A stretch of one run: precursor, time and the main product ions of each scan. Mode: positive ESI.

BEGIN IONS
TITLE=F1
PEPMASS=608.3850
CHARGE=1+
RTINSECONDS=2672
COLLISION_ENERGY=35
234.1674 7
271.0786 40
322.3817 5
335.1428 5
339.1405 5
368.1448 4
386.4252 4
428.0903 5
431.3303 7
447.2300 4
477.3992 6
500.2328 4
517.2852 9
518.2512 28
528.0467 11
542.1221 13
542.8813 5
562.8924 4
564.3444 4
565.3338 4
591.6424 38
592.2852 100
END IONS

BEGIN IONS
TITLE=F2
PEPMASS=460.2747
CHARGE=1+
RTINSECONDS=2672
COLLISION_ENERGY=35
146.9706 6
191.0705 5
235.0617 9
278.9962 7
323.0547 6
341.1709 3
367.1406 2
397.0296 14
443.0901 100
END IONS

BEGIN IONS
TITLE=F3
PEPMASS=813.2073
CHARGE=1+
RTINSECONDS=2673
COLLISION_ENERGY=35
271.0962 48
313.0349 6
403.1884 5
432.9796 3
519.1996 50
561.2249 2
565.2677 3
589.3827 4
609.1226 8
627.1091 12
645.0934 27
651.0704 39
663.1140 70
681.1997 39
759.1898 4
777.1272 14
795.0649 100
END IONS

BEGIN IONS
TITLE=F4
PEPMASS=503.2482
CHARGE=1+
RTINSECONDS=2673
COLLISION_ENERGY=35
179.1129 9
209.0276 9
255.1182 11
291.0313 17
311.1881 14
323.1959 100
341.0316 63
351.2039 12
353.3723 12
370.8381 30
385.3740 7
414.8295 9
417.8591 10
442.9281 13
457.0428 8
459.1449 30
467.1487 27
468.2393 54
473.2643 22
485.1097 76
486.1333 19
494.3139 13
END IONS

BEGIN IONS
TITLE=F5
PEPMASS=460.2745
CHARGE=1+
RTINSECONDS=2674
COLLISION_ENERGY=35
147.0655 7
190.9269 6
234.9665 10
278.9366 8
323.0638 7
341.1865 2
367.0589 3
396.4674 3
397.1184 12
443.1734 100
END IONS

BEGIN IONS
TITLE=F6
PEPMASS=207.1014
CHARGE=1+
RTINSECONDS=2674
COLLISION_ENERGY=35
147.0634 3
151.0573 5
175.0049 14
176.0121 100
177.0542 15
179.0308 9
192.0897 16
END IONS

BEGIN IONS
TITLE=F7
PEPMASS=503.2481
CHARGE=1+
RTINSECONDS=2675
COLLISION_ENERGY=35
146.9447 12
208.9564 16
217.2162 12
237.2960 15
291.3107 10
295.2785 15
311.1105 45
323.2097 77
327.1226 17
340.8753 75
349.2723 11
370.9601 38
414.6578 13
443.2210 13
457.2528 18
459.2829 39
467.1053 23
468.4416 49
471.2575 12
485.0249 100
486.0469 60
489.4966 14
END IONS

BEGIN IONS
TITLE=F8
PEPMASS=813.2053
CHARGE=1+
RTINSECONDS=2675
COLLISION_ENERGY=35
271.1428 73
313.2268 6
403.0798 5
433.1652 3
519.0577 100
565.2356 2
589.4156 3
591.1808 2
609.1525 4
627.2083 10
633.1331 2
645.2063 30
651.0480 74
663.1992 67
681.1965 37
759.0074 6
777.1248 13
795.0665 87
END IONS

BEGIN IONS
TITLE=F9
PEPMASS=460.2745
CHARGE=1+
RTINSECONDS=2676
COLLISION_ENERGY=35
147.0657 6
190.9317 5
234.9775 10
279.1096 6
295.1075 2
323.1651 7
341.2351 3
366.9935 2
396.9273 14
443.1244 100
END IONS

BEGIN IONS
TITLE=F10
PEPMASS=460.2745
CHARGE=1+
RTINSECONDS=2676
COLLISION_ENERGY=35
146.9501 5
148.0595 3
190.9430 3
192.0486 3
234.9693 6
236.1174 5
279.0903 4
280.1061 5
296.1036 2
324.2428 5
342.2954 2
368.1427 2
398.0141 14
444.2661 100
END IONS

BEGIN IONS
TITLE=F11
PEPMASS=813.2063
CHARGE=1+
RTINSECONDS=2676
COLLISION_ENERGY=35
271.1111 57
313.2255 3
403.1435 4
433.1608 6
519.0823 100
565.1280 4
589.3585 3
609.2271 2
627.1416 9
645.1174 19
651.0954 71
663.1113 46
680.6448 4
681.2494 17
759.1526 2
777.1920 9
794.3635 3
795.1340 55
END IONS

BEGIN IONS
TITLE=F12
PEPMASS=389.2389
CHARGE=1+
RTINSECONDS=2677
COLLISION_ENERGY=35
127.0047 8
153.1631 7
188.8031 8
233.1357 7
267.0064 10
284.9411 11
296.9965 8
299.0540 7
301.1847 10
305.2784 14
329.2355 11
338.9930 57
343.1087 23
344.0120 21
345.0795 23
347.1113 23
354.1843 15
357.4034 10
361.3055 18
371.1828 100
375.0875 7
380.9064 7
END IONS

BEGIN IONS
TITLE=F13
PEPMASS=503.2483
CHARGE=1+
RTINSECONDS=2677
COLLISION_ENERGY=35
161.0196 11
175.0612 9
191.0909 6
209.1256 12
279.1996 6
305.3493 8
311.0062 37
323.1366 100
341.2379 29
358.2649 9
371.0027 28
380.1503 6
441.2040 8
443.2324 6
459.2849 19
467.8089 16
468.5003 8
471.8669 6
472.9724 7
485.2287 72
486.2857 13
487.0883 6
END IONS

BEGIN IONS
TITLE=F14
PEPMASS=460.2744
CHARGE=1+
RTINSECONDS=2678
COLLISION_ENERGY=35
147.0472 5
148.0804 2
190.8627 3
191.8594 2
234.9147 6
236.0367 6
278.9290 3
280.0143 4
322.9639 3
324.0936 5
342.2391 2
368.1268 2
397.1393 3
397.9813 12
444.0989 100
END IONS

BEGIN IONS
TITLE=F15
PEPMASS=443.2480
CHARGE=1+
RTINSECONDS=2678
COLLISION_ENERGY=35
133.1062 14
147.0448 54
177.0732 8
190.8595 41
209.2128 8
234.9384 100
251.1891 17
279.0048 27
280.9153 8
295.1079 20
321.3057 7
322.9290 47
341.2301 19
353.0875 8
367.2393 20
382.8847 14
385.1207 10
396.4717 30
397.1293 89
399.2115 12
425.2411 27
434.1981 9
END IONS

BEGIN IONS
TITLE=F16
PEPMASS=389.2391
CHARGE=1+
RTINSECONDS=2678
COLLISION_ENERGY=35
226.9612 2
335.0695 2
339.1884 12
343.2198 2
345.3073 3
353.2844 11
354.0389 100
371.2387 11
372.0850 2
END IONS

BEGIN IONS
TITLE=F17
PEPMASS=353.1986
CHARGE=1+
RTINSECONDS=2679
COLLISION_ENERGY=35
103.0573 46
135.0245 81
145.0018 14
146.9781 100
178.9929 44
188.9958 20
191.0291 25
203.1569 23
222.9958 35
233.1245 10
234.9139 64
265.2604 10
267.1051 4
277.1808 14
279.1438 5
303.1849 4
307.2038 6
309.2067 4
311.1736 9
321.0776 24
335.1799 36
338.3266 4
END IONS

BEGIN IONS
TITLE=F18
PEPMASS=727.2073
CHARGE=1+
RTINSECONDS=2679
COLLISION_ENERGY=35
271.0648 100
301.1404 9
313.2278 2
403.1545 4
433.1294 65
463.1031 7
551.2635 5
565.0016 39
594.3947 2
595.1491 16
708.3810 6
709.2737 4
END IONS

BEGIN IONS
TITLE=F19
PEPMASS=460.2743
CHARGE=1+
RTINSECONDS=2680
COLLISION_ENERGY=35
146.9556 4
190.9146 5
191.9389 3
234.9120 6
236.0297 5
279.1665 4
280.1747 3
322.9133 3
324.0609 6
396.8544 3
398.0219 15
443.2804 21
444.1327 100
END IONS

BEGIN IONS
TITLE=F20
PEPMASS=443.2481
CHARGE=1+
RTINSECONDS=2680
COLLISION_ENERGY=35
146.8842 97
177.0254 18
190.9563 48
207.0656 27
209.0415 14
221.0147 30
235.0984 58
252.9773 17
279.1065 47
294.9553 20
299.0948 12
323.0389 44
338.7786 24
341.4080 41
352.8237 15
354.3044 14
367.0475 10
385.1750 12
396.8779 100
398.4376 18
399.3396 18
425.2844 53
END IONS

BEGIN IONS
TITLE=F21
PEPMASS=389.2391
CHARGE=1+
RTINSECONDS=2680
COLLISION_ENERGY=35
339.1747 6
353.9265 100
371.1842 9
371.8902 4
END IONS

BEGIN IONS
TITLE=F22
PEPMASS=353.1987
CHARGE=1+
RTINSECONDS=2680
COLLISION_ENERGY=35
103.0121 22
134.9980 72
145.0283 20
146.9681 100
159.1584 5
179.0945 13
189.0179 32
191.1093 44
207.1598 4
209.2365 4
223.0536 31
233.1086 7
235.0098 59
265.1520 7
277.1535 21
293.0950 18
307.2265 7
310.2233 4
311.0427 26
321.0211 10
324.9789 8
335.2481 44
END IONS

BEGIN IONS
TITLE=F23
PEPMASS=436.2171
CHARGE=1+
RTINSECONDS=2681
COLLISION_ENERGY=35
142.0073 23
184.0938 21
204.1108 15
273.2719 47
274.7147 15
282.9812 19
284.1770 15
297.1890 33
313.0451 28
346.9560 90
366.2527 36
375.1710 41
378.0509 49
381.2558 15
393.2176 61
400.1112 50
401.2226 31
407.2122 22
408.1690 44
409.2166 39
417.9956 100
421.7721 42
END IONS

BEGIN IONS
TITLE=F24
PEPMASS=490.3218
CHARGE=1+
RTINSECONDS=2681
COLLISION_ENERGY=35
265.0902 2
309.1023 2
429.1954 2
473.1750 100
END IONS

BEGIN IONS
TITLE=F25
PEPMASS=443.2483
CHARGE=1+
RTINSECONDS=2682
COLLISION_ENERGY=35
132.9651 16
147.0700 60
175.1927 10
190.8738 53
195.0941 9
207.2042 17
235.1199 71
251.1445 6
253.1491 16
264.8787 16
278.9771 62
289.2635 7
294.9917 17
323.0737 48
339.1915 6
341.0461 20
355.2094 11
366.8976 9
397.0939 100
411.1152 9
425.2692 14
433.9038 6
END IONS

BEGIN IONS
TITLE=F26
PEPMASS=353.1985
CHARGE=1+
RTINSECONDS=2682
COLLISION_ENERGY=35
103.0271 23
134.9479 68
138.9398 4
145.0628 24
147.0772 100
159.0258 6
179.1210 30
184.9238 4
189.1249 33
191.2083 16
222.9168 44
233.0616 17
235.0893 56
266.9428 6
277.1088 22
287.1622 4
309.1171 4
311.1169 9
317.1404 5
321.2280 3
322.3390 4
335.2207 40
END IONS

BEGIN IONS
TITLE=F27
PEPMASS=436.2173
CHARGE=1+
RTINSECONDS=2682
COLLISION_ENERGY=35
170.8766 14
182.0325 19
249.1411 24
296.0908 13
296.8131 14
315.0211 15
321.2361 13
323.0201 16
347.0412 77
363.1434 41
379.3018 20
383.1756 13
395.1169 13
399.3315 20
401.0451 29
407.2014 32
408.3623 100
409.6617 19
417.2994 19
418.1465 77
419.3129 21
420.9622 22
END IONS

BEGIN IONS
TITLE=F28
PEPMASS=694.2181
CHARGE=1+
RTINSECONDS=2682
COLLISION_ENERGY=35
204.9852 9
213.0032 14
230.9431 19
247.0645 30
249.0092 6
271.0104 11
273.1102 15
289.0750 27
321.0501 9
339.0445 31
356.9494 17
375.0334 10
393.0572 22
419.0578 5
425.0236 16
443.0236 51
446.0594 6
461.0575 100
478.8447 53
496.9901 7
675.1780 29
676.1951 11
END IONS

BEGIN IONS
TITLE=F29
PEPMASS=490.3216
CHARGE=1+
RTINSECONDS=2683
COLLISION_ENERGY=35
177.0699 2
264.9428 2
309.1721 2
385.1597 3
429.2691 2
473.1303 100
END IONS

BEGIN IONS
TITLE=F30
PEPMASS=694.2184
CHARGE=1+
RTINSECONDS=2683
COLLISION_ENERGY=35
205.0790 9
212.9695 14
231.0128 16
234.9758 6
247.0714 27
271.1815 9
272.9467 16
289.1815 23
314.9438 7
321.0247 6
339.0732 25
356.9606 17
375.0790 10
392.9216 26
425.0308 19
443.0200 52
446.0686 10
460.9667 100
478.9897 63
496.9003 6
675.2656 21
676.2844 6
END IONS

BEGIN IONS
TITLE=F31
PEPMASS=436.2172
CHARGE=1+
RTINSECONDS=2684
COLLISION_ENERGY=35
123.1271 19
135.1548 44
246.9539 20
248.9241 47
273.0078 20
274.1394 21
346.3680 39
347.1058 28
352.1020 31
354.6897 15
363.1467 18
366.4437 39
378.3961 28
382.9818 43
393.2504 29
401.2988 87
405.1054 18
408.2710 85
418.2035 100
419.0443 22
422.2962 35
426.9207 24
END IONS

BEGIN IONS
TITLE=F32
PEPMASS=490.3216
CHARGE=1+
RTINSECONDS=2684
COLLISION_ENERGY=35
474.1331 100
END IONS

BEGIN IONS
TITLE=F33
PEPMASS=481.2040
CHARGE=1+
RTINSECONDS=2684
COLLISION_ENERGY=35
423.2538 100
463.2631 2
END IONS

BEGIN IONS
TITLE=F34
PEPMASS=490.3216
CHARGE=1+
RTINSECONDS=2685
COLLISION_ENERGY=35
147.1127 2
265.0587 2
309.1304 2
385.0966 2
429.3327 2
473.1491 100
END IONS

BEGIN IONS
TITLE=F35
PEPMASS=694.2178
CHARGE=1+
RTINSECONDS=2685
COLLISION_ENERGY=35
205.0298 11
213.0303 18
230.8697 24
247.1518 30
271.1344 9
273.0434 18
289.1489 29
321.1799 7
339.0442 27
357.1617 21
375.0403 10
392.9597 23
410.9072 7
419.0811 7
425.1724 19
443.0755 56
460.5131 15
461.1289 100
478.8964 65
496.9661 7
675.2031 15
676.3672 8
END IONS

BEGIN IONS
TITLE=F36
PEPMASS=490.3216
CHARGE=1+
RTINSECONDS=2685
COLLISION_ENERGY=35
386.2913 2
430.3408 2
473.5399 19
474.2072 100
END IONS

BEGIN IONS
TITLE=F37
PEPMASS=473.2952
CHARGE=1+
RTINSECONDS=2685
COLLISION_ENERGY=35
147.0175 100
174.8196 12
177.0643 81
190.9876 17
221.0315 49
234.9413 14
253.2318 9
265.0742 55
278.7791 13
297.1474 11
309.1714 28
322.9116 11
326.1595 12
341.1473 21
344.1089 13
353.1101 24
366.9187 19
385.0905 63
397.1677 9
413.0205 8
429.2263 65
455.0233 23
END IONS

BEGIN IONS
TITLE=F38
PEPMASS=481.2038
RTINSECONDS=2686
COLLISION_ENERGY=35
423.2640 100
463.2856 3
END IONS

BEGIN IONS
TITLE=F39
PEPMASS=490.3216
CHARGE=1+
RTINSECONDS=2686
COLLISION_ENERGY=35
386.0866 2
474.1364 100
END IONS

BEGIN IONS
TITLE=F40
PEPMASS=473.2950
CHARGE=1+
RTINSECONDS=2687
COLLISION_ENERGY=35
146.9793 100
161.0495 8
175.0307 8
177.0550 95
190.9977 20
221.1058 45
223.0790 8
234.8910 10
253.1505 15
265.0799 55
267.2240 12
278.8941 14
297.0650 14
309.0914 55
341.0857 17
344.1073 9
353.0547 35
366.9921 14
385.2595 62
397.1085 8
429.2215 73
455.1870 26
END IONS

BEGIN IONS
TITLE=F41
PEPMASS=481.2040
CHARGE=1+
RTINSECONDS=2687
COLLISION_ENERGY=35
423.2415 100
END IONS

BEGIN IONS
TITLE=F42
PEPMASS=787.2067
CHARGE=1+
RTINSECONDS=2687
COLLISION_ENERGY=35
287.1763 100
317.0661 10
321.0350 6
329.1022 15
339.0507 66
431.1596 4
449.1224 81
479.0558 5
500.9655 5
606.9545 6
624.9645 26
754.4224 2
768.0871 3
769.1480 6
END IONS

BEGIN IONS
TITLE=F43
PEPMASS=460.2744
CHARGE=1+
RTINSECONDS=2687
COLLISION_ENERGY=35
147.0527 3
234.9680 4
237.0522 4
278.9099 3
281.0561 6
325.0381 3
343.1244 3
368.9796 2
398.9005 15
444.4138 10
445.2086 100
END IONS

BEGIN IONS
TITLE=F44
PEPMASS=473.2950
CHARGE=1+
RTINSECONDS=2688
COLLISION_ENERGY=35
147.0132 100
175.0732 9
176.9900 92
190.8967 33
209.1775 11
221.0358 54
223.1512 8
234.9994 8
253.1823 22
265.1056 45
297.1736 27
309.1188 64
320.8920 5
323.1147 16
341.1304 23
353.1780 34
367.0165 6
385.2031 70
387.4141 6
429.1858 59
454.9963 28
456.2219 9
END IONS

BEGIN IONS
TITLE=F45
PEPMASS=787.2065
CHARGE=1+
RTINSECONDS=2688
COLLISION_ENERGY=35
287.1501 100
309.1362 2
317.1381 8
321.1240 7
329.1517 13
339.0465 58
359.2803 2
395.1080 2
431.1313 4
449.0611 81
463.1688 2
479.1187 10
607.1964 4
624.4459 4
625.1835 22
769.1490 4
END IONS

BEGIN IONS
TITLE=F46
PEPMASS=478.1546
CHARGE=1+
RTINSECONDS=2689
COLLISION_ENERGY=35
174.9186 13
204.1541 12
212.9988 36
299.1635 26
304.1525 13
309.9630 13
315.1229 32
331.3336 15
370.1811 21
376.2910 12
383.4297 30
411.7308 41
419.2084 12
420.7971 47
423.1498 13
442.3271 31
442.9400 19
450.0527 59
459.1760 28
460.2511 100
461.1938 44
463.3071 44
END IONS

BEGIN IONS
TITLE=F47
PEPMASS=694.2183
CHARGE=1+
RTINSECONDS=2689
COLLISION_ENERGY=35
205.0570 10
213.0278 16
230.9074 21
247.0675 33
248.1836 10
271.0414 16
273.0847 14
289.0996 35
290.1713 7
321.0172 8
339.0345 29
356.9622 25
393.0070 21
425.1378 17
443.0203 51
444.0114 16
446.0668 7
460.9579 100
462.1238 24
478.9112 78
480.0743 11
497.0377 10
END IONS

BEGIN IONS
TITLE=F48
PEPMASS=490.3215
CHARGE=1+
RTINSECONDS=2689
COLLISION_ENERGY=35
331.3006 2
431.2672 2
474.5563 11
475.1607 100
END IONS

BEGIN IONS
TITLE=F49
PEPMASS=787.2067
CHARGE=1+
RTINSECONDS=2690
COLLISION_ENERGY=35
287.0970 100
309.0872 3
317.1693 13
321.2182 8
329.1497 13
339.1649 62
359.0729 3
431.3055 3
449.0863 77
479.1410 10
501.0165 2
607.1722 5
625.0436 24
769.2111 4
END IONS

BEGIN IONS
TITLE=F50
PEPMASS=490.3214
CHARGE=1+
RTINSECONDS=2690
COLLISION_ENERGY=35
474.6502 12
475.3000 100
END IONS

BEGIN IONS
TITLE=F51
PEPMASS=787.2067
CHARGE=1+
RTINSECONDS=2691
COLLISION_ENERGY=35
287.1362 100
288.1373 62
317.1327 12
318.0610 14
322.2034 11
329.2112 12
339.0681 64
340.0870 30
432.2911 8
449.0553 69
450.2014 65
464.3558 5
479.2484 14
480.2265 14
501.0183 8
502.2631 6
553.1807 5
608.2960 5
625.1847 10
626.0786 33
752.0670 10
769.8833 4
END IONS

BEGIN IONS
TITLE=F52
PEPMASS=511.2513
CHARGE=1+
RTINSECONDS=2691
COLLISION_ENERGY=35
153.1327 8
190.9664 6
239.9609 5
244.7225 12
261.1063 6
263.1050 39
331.2659 20
349.0154 39
354.1682 4
357.3806 6
375.0482 10
379.1919 8
383.0107 11
421.0941 8
465.2554 8
467.1961 29
476.4525 10
483.0404 8
493.1911 100
494.4678 18
497.3414 4
501.7028 5
END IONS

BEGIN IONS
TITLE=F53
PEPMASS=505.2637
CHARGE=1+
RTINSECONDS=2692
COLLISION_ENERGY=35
178.1579 10
285.1037 12
299.0891 7
322.8105 8
325.0846 8
328.9379 10
335.0074 8
373.3304 60
384.3766 10
405.2025 8
413.7695 9
419.3099 11
428.9405 19
434.8610 11
441.4517 8
444.0876 13
459.1641 8
461.2584 45
469.0816 15
473.2049 43
474.3828 78
487.2554 100
END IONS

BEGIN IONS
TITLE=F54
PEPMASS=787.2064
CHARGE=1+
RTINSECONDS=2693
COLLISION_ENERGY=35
287.1177 100
288.0013 52
317.2567 19
318.2717 9
320.6773 5
329.0830 10
330.2003 6
339.2239 26
340.2573 30
360.0734 6
431.3321 5
432.1819 5
449.0861 38
450.1190 69
463.7728 4
478.9861 10
479.9660 13
608.1888 8
625.3441 13
626.1125 17
656.3559 5
770.2278 20
END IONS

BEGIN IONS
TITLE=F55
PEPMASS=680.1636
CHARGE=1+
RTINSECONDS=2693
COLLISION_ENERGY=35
212.0762 5
231.0007 8
255.0285 3
273.1595 3
316.1617 4
334.0691 6
377.0409 3
395.0600 100
480.2122 2
498.1329 13
515.9930 21
661.2583 2
END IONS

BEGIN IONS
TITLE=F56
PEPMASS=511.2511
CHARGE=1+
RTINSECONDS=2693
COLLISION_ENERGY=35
245.1368 21
263.1550 57
266.0098 10
283.1507 10
311.1903 8
347.1741 8
349.2641 27
407.2688 7
415.0312 10
430.0168 11
431.1002 9
439.5124 10
446.2447 10
450.3421 8
451.3011 12
463.2437 11
467.2247 18
475.4744 17
486.2570 13
492.3405 7
493.2341 100
494.3380 17
END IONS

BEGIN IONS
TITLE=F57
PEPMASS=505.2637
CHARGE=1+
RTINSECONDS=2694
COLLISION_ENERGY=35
257.1970 26
301.1807 30
321.0385 23
325.2921 19
329.1781 9
351.2454 12
373.2744 99
383.0107 12
423.6752 10
429.2703 25
444.2940 15
445.3686 46
446.2960 14
459.8310 9
461.2798 26
473.4212 42
474.3146 47
475.2007 17
477.2419 12
482.1410 9
487.2220 100
495.9271 21
END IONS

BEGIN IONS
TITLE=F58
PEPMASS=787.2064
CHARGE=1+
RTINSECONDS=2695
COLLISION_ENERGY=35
287.0469 100
288.0844 58
317.2424 12
318.0201 20
329.1457 8
330.1741 12
339.0673 41
340.0637 38
353.1947 7
359.3032 11
432.1671 4
449.0663 40
450.1755 49
464.2205 8
478.9368 14
480.1459 11
608.1821 10
624.9912 5
626.0928 49
667.9714 6
740.4627 5
770.0023 8
END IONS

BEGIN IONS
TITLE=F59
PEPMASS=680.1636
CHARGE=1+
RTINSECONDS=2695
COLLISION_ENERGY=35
211.9126 6
231.0020 10
255.0735 3
273.1117 4
316.0197 5
334.0516 6
376.9902 4
395.1091 100
498.1921 13
515.9574 26
END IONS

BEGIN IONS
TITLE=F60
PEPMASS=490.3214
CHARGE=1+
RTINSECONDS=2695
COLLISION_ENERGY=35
475.1311 100
END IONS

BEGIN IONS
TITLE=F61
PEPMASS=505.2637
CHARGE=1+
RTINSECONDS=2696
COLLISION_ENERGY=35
211.1433 41
236.1416 17
257.1099 36
322.0222 17
327.2724 31
329.2310 37
341.2402 36
371.3244 16
373.1064 85
374.3768 16
383.1877 22
403.4436 24
416.7074 30
438.8928 24
440.7575 19
444.2707 18
460.2852 21
461.3536 41
473.2572 91
474.3061 100
477.4382 41
487.2564 92
END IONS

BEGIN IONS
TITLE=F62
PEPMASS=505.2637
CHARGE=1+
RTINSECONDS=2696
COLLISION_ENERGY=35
210.9607 12
212.1342 19
256.7486 16
293.1272 19
302.1527 11
317.1821 16
336.3670 11
341.3662 10
343.2327 17
372.1488 21
374.0676 16
377.1431 35
430.6791 24
432.2730 21
441.7047 46
453.1123 36
462.4619 33
465.1249 9
474.2053 32
478.0065 9
488.1132 100
489.2179 61
END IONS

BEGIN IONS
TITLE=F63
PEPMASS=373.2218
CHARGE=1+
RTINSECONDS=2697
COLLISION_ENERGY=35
119.0576 10
133.1274 3
134.9840 14
175.1480 17
193.0092 29
211.1496 100
355.2682 2
END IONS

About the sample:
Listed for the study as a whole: Petroselinum crispum, blank sample
Acquired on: LTQ-FT (Thermo Fisher Scientific)
Run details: organism: Petroselinum crispum; tissue: shoot; cultivar: Paramount; treatment: greenhouse grown
Study: LC-MS analysis of parsley
